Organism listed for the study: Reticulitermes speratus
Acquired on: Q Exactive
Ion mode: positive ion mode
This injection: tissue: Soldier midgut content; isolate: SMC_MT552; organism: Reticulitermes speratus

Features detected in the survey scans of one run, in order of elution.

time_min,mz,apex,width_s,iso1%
47.82,241.142,2.3e4,45,-
47.85,604.539,1.1e5,8,-
47.85,877.895,1.1e5,8,-
47.85,331.002,1.0e5,1154,-
47.85,228.232,8.6e4,1109,-
47.85,225.704,6.8e4,10,-
47.85,329.121,6.4e4,218,-
47.85,658.511,5.7e4,73,-
47.85,343.284,5.5e4,28,-
47.85,746.563,4.7e4,53,-
47.85,288.218,4.6e4,19,-
47.85,256.263,4.4e4,39,-
47.85,306.263,4.3e4,14,-
47.85,289.237,3.9e4,19,-
47.85,243.043,3.5e4,14,-
47.85,481.937,3.1e4,38,-
47.85,265.144,3.0e4,26,-
47.85,297.083,3.0e4,42,-
47.85,238.050,2.5e4,83,-
47.89,224.186,6.9e4,359,-
47.89,274.274,5.2e4,17,-
47.89,245.175,4.4e4,118,-
47.89,321.247,4.1e4,53,-
47.89,307.256,3.6e4,17,-
47.89,249.185,3.0e4,54,-
47.89,320.207,2.7e4,16,-
47.89,520.333,2.5e4,62,-
47.89,305.216,2.4e4,36,-
47.89,252.123,2.3e4,148,-
47.89,540.161,2.2e4,17,-
47.92,241.204,5.8e4,19,-
47.92,269.247,3.5e4,16,-
47.92,388.342,3.3e4,25,-
47.95,301.126,1.1e5,858,-
47.95,652.412,3.3e4,12,-
47.95,229.143,2.7e4,30,-
47.95,533.341,2.5e4,21,-
47.95,220.934,2.1e4,78,-
47.99,949.764,5.0e4,16,75
47.99,320.870,2.6e4,70,-
48.02,838.787,8.1e4,19,44
48.02,239.143,3.1e4,177,-
48.02,310.977,2.3e4,115,-
48.05,885.732,1.0e5,19,82
48.05,869.758,4.2e4,16,64
48.05,431.239,2.4e4,28,-
48.08,895.773,1.1e5,11,67
48.17,252.882,2.2e4,21,-
48.20,304.197,2.4e4,28,-
48.24,937.764,4.7e4,13,66
48.24,304.234,4.7e4,32,-
48.33,355.106,2.2e4,67,-
48.39,387.952,2.2e4,29,-
48.41,304.263,4.2e4,25,-
48.43,304.266,7.2e4,72,-
48.57,222.170,3.0e4,122,-
48.63,852.803,9.9e4,9,61
48.63,932.857,7.9e4,15,25
48.63,304.192,2.9e4,9,-
48.63,477.224,2.3e4,78,-
48.63,835.240,2.3e4,28,-
48.63,537.536,2.2e4,44,-
48.66,605.551,2.7e4,8,-
48.70,318.907,3.0e4,66,-
48.72,405.263,2.2e4,42,-
48.75,951.778,9.0e4,17,62
48.75,935.804,2.6e4,19,54
48.83,918.850,1.1e5,18,76
48.83,866.817,2.8e4,13,-
48.85,913.763,3.8e4,13,72
48.85,939.778,3.7e4,13,55
48.88,304.230,6.7e4,201,-
48.88,223.097,5.9e4,927,-
48.91,304.234,4.7e4,41,-
49.11,304.303,2.9e4,88,-
49.17,888.839,5.1e4,9,-
49.17,944.865,2.5e4,9,-
49.23,304.308,2.9e4,22,-
49.23,287.205,2.2e4,13,-
49.30,630.771,2.2e4,39,-
49.33,457.272,3.2e4,13,-
49.35,911.805,7.2e4,8,50
49.35,263.091,2.2e4,169,-
49.38,880.834,5.5e4,8,59
49.38,953.794,5.0e4,12,60
49.38,703.540,2.2e4,62,-
49.40,304.267,7.6e4,191,-
49.43,840.570,4.7e4,17,74
49.43,481.937,2.1e4,16,-
49.50,530.903,2.3e4,71,-
49.73,920.865,2.4e4,21,57
49.79,914.589,5.1e4,15,89
50.01,988.607,2.8e4,13,78
50.04,304.234,5.6e4,36,-
50.04,281.247,2.5e4,61,-
50.07,934.881,4.4e4,14,69
50.07,908.865,2.7e4,15,-
50.13,304.188,2.2e4,35,-
50.25,304.272,2.5e4,25,-
50.31,360.990,8.5e4,26,-
50.34,468.846,2.2e4,24,-
50.43,446.120,2.2e4,32,-
50.49,366.228,2.2e4,29,-
50.49,463.197,2.2e4,113,-
50.51,226.159,2.6e4,88,-
50.63,304.298,2.4e4,15,-
50.69,328.081,3.0e4,46,-
50.69,936.896,2.6e4,15,-
50.69,287.205,2.2e4,22,-
50.82,304.234,4.7e4,28,-
50.82,304.303,3.2e4,23,-
50.84,470.846,4.5e4,20,-
50.87,343.173,7.5e4,900,-
50.87,304.188,3.1e4,15,-
50.87,304.199,2.3e4,10,-
51.01,330.008,3.8e4,52,-
51.01,304.272,2.8e4,14,-
51.04,304.263,5.0e4,19,-
51.16,328.285,3.4e4,424,-
51.19,468.845,3.4e4,10,-
51.19,304.193,3.2e4,72,-
51.19,335.972,2.3e4,79,-
51.30,313.274,2.2e4,154,-
51.40,247.094,3.4e4,68,-
51.46,566.570,2.3e4,23,-
51.48,304.302,2.2e4,16,-
51.54,424.025,2.7e4,91,-
51.60,265.216,2.1e4,29,-
51.63,304.263,5.1e4,21,-
51.65,304.307,3.5e4,67,-
51.65,227.128,2.2e4,37,-
51.75,369.125,4.1e4,315,-
51.75,379.098,3.7e4,160,-
51.77,304.298,2.4e4,22,-
51.81,304.230,6.7e4,80,-
51.84,690.828,2.4e4,41,-
51.93,387.136,2.5e4,85,-
51.96,233.154,2.5e4,71,-
51.96,703.540,2.4e4,58,-
51.96,428.048,2.2e4,55,-
51.96,471.043,2.2e4,25,-
51.96,1042.731,2.2e4,13,-
51.99,304.267,6.9e4,36,-
51.99,403.002,2.6e4,34,-
51.99,416.169,2.1e4,16,-
52.08,1040.730,2.9e4,9,77
52.10,287.205,2.2e4,36,-
52.17,304.301,2.7e4,35,-
52.27,282.279,6.0e4,657,-
52.27,285.221,2.2e4,91,-
52.36,272.186,2.5e4,13,-
52.38,286.238,2.5e4,66,-
52.41,304.234,4.6e4,22,-
52.47,303.217,2.5e4,142,-
52.58,349.201,2.2e4,23,-
52.64,527.435,2.7e4,55,-
52.70,627.820,3.0e4,9,-
52.79,304.307,2.2e4,35,-
52.86,598.046,2.5e4,49,-
52.88,371.101,6.2e4,842,-
52.94,239.164,2.8e4,151,-
52.94,353.942,2.2e4,106,-
52.97,273.185,4.6e4,185,-
53.02,287.205,2.3e4,22,-
53.10,295.956,2.2e4,22,-
53.14,226.180,3.8e4,302,-
53.14,304.308,2.5e4,14,-
53.17,363.994,2.3e4,63,-
53.20,231.159,2.6e4,79,-
53.22,304.230,6.7e4,38,-
53.22,304.234,5.0e4,29,-
53.22,251.164,3.7e4,439,-
53.22,287.238,2.3e4,13,-
53.22,304.298,2.1e4,14,-
53.28,537.536,2.6e4,136,-
53.31,447.347,2.3e4,42,-
53.38,659.514,2.3e4,49,-
53.42,304.267,7.3e4,100,-
53.44,529.858,2.3e4,63,-
53.48,284.295,6.0e4,812,18
53.48,271.227,3.8e4,139,-
53.48,239.128,2.4e4,139,-
53.48,465.867,2.2e4,10,-
53.48,485.011,2.2e4,24,-
53.51,311.110,3.3e4,115,-
53.51,627.820,2.6e4,29,-
53.55,384.347,7.8e4,760,-
53.55,304.263,4.2e4,26,-
53.58,304.192,2.6e4,34,-
53.58,601.968,2.4e4,16,-
53.58,313.273,2.3e4,116,-
53.58,457.159,2.1e4,18,-
53.61,328.011,3.6e4,122,-
53.78,227.164,2.2e4,169,-
53.81,422.290,3.2e4,365,-
53.81,339.345,2.3e4,52,-
53.85,487.872,2.3e4,41,-
53.85,644.823,2.2e4,34,-
53.88,659.514,2.6e4,140,-
53.88,428.048,2.5e4,134,-
53.88,304.306,2.5e4,10,-
53.88,512.848,2.4e4,138,-
53.88,431.238,2.3e4,130,-
54.02,482.405,6.8e4,746,-
54.05,251.200,6.3e4,619,-
54.05,306.300,2.2e4,30,-
54.05,584.823,2.2e4,22,-
54.11,385.351,2.2e4,413,-
54.15,532.856,2.2e4,50,-
54.18,386.222,2.3e4,95,-
54.22,463.197,2.7e4,147,-
54.22,258.243,2.5e4,205,-
54.22,304.306,2.4e4,26,-
54.29,304.194,2.7e4,51,-
54.29,341.066,2.1e4,81,-
54.31,481.016,2.8e4,20,-
54.31,229.199,2.2e4,194,-
54.31,299.258,2.2e4,310,-
54.35,287.205,2.3e4,14,-
54.39,304.272,3.3e4,20,-
54.39,350.060,2.1e4,40,-
54.42,483.409,2.2e4,178,-
54.45,304.299,2.7e4,36,-
54.52,283.263,3.1e4,46,-
54.52,416.169,2.6e4,28,-
54.52,257.211,2.5e4,86,-
54.52,341.305,2.4e4,38,-
54.55,371.316,5.1e4,476,-
54.72,225.149,3.6e4,175,-
54.75,403.075,3.0e4,302,-
54.79,273.122,3.2e4,376,-
54.79,304.272,2.8e4,13,-
54.83,439.382,2.8e4,69,-
54.89,627.820,2.5e4,65,-
54.89,527.435,2.5e4,151,-
54.89,372.101,2.2e4,97,-
54.92,644.823,2.2e4,84,-
54.96,391.070,5.3e4,186,-
54.96,687.878,4.0e4,16,-
54.96,304.303,3.3e4,67,-
54.96,589.896,3.2e4,24,-
55.06,327.078,1.1e5,795,-
55.06,408.786,2.6e4,69,-
55.06,505.244,2.5e4,302,-
55.09,304.190,3.2e4,41,-
55.09,416.179,2.9e4,44,-
55.09,378.264,2.9e4,333,-
55.13,570.458,6.2e4,667,-
55.13,232.006,2.3e4,181,-
55.17,790.589,3.5e4,71,-
55.24,241.180,2.3e4,329,-
55.24,239.200,2.2e4,67,-
55.24,396.030,2.2e4,93,-
55.34,635.962,2.3e4,57,-
55.34,394.294,2.1e4,122,-
55.37,762.220,2.3e4,58,-
55.37,272.186,2.1e4,95,-
55.40,571.461,2.2e4,107,-
55.43,655.926,2.2e4,261,-
55.47,304.234,5.6e4,96,-
55.51,245.095,5.0e4,261,-
55.51,260.149,2.6e4,147,-
55.55,235.169,1.0e5,928,-
55.55,526.432,6.9e4,629,-
55.59,420.989,3.3e4,272,-
55.59,834.240,3.3e4,158,-
55.59,527.907,3.2e4,33,-
55.59,657.924,2.6e4,132,-
55.62,381.019,2.4e4,51,-
55.62,354.897,2.2e4,71,-
55.66,254.211,3.0e4,234,-
55.66,223.064,2.6e4,89,-
55.66,461.981,2.2e4,30,-
55.69,483.015,5.3e4,332,-
55.69,235.099,3.6e4,312,-
55.73,304.234,5.0e4,15,-
55.76,270.279,3.2e4,93,-
55.76,389.952,2.4e4,30,-
55.80,251.037,1.2e5,461,-
55.80,627.820,3.8e4,19,-
55.80,387.136,2.3e4,355,-
55.80,435.176,2.2e4,17,-
55.83,283.225,3.6e4,183,-
55.83,408.786,2.3e4,49,-
55.83,294.045,2.1e4,117,-
55.87,278.101,5.0e4,73,-
55.87,313.274,2.2e4,65,-
55.91,267.159,2.8e4,178,-
55.91,565.851,2.7e4,45,-
55.94,338.342,9.6e4,681,-
55.94,251.128,5.6e4,324,-
55.98,289.141,2.6e4,196,-
55.98,354.933,2.5e4,215,-
55.98,315.253,2.1e4,87,-
56.02,439.988,3.3e4,11,-
56.12,304.272,2.5e4,13,-
56.16,287.205,2.5e4,30,-
56.16,370.130,2.3e4,66,-
56.16,470.350,2.2e4,17,-
56.20,351.947,2.3e4,25,-
56.23,394.069,6.1e4,368,-
56.27,241.204,3.4e4,187,-
56.30,615.488,2.9e4,92,-
56.30,304.225,2.6e4,47,-
56.34,293.884,4.0e4,91,-
56.34,703.540,2.2e4,94,-
56.38,237.112,3.4e4,49,-
56.38,260.034,3.0e4,208,-
56.38,410.812,2.2e4,54,-
56.38,527.859,2.1e4,108,-
56.41,589.895,2.4e4,49,-
56.44,601.969,3.8e4,71,-
56.44,250.119,2.3e4,231,-
56.44,304.307,2.3e4,17,-
56.44,439.382,2.3e4,47,-
56.51,312.068,3.1e4,173,-
56.51,542.128,2.2e4,91,-
56.51,259.079,2.2e4,102,-
56.55,467.849,4.4e4,286,-
56.58,394.353,5.4e4,553,-
56.58,252.102,3.7e4,268,-
56.62,528.904,3.8e4,139,-
56.66,304.303,2.1e4,24,-
56.69,484.898,4.1e4,210,-
56.69,232.968,2.7e4,122,-
56.69,372.102,2.5e4,34,-
56.69,373.999,2.3e4,56,-
56.72,532.856,2.5e4,243,-
56.72,381.019,2.4e4,45,-
56.72,406.973,2.2e4,99,-
56.72,471.846,2.2e4,132,-
56.76,398.022,2.5e4,45,-
56.76,329.105,2.2e4,78,-
56.76,601.914,2.2e4,104,-
56.80,385.220,1.0e5,686,-
56.80,500.042,2.8e4,22,-
56.80,511.095,2.7e4,132,-
56.80,538.000,2.2e4,67,-
56.84,228.196,1.2e5,800,-
56.84,281.100,6.8e4,357,-
56.84,416.179,2.5e4,94,-
56.84,370.130,2.3e4,41,-
56.88,272.065,4.4e4,217,-
56.88,416.170,3.2e4,81,-
56.88,304.311,2.3e4,16,-
56.88,480.019,2.3e4,36,-
56.91,230.248,3.1e4,247,-
56.91,403.002,2.2e4,107,-
56.98,382.110,3.3e4,328,-
56.98,471.043,2.7e4,86,-
56.98,494.812,2.7e4,37,-
56.98,262.074,2.4e4,163,-
57.02,335.085,3.5e4,202,-
57.02,243.159,2.3e4,208,-
57.06,330.079,2.6e4,350,-
57.06,251.000,2.6e4,298,-
57.06,571.461,2.4e4,198,-
57.09,456.220,7.1e4,374,-
57.09,313.143,3.0e4,108,-
57.09,304.272,3.0e4,86,-
57.09,635.962,2.7e4,188,-
57.09,599.804,2.1e4,26,-
57.13,304.266,6.9e4,24,-
57.13,464.144,6.1e4,368,-
57.13,227.201,2.8e4,54,-
57.16,451.815,4.9e4,33,-
57.16,304.187,2.7e4,35,-
57.20,514.093,3.7e4,266,-
57.20,589.895,3.1e4,28,-
57.20,466.850,2.9e4,266,-
57.20,632.965,2.5e4,17,-
57.20,431.238,2.4e4,136,-
57.20,351.947,2.4e4,83,-
57.27,627.820,3.2e4,66,-
57.31,255.232,2.8e4,171,-
57.35,362.045,4.4e4,390,-
57.35,446.121,2.3e4,328,-
57.38,485.011,2.1e4,74,-
57.42,238.050,3.2e4,118,-
57.42,428.048,3.1e4,141,-
57.42,659.514,2.3e4,62,-
57.46,455.997,3.3e4,173,-
57.46,398.022,2.3e4,126,-
57.50,438.379,6.7e4,662,-
57.50,482.897,3.8e4,35,-
57.50,550.876,3.1e4,87,-
57.50,255.159,2.8e4,184,-
57.53,732.875,3.9e4,108,-
57.53,529.858,3.5e4,110,-
57.57,292.133,3.1e4,104,-
57.57,318.228,2.5e4,200,-
57.57,291.232,2.2e4,60,-
57.61,249.206,3.1e4,198,-
57.64,344.034,2.4e4,42,-
57.64,559.921,2.2e4,24,-
57.67,304.230,6.9e4,352,-
57.67,380.056,3.4e4,300,-
57.67,443.095,2.3e4,178,-
57.71,395.142,6.2e4,368,-
57.71,412.074,2.2e4,220,-
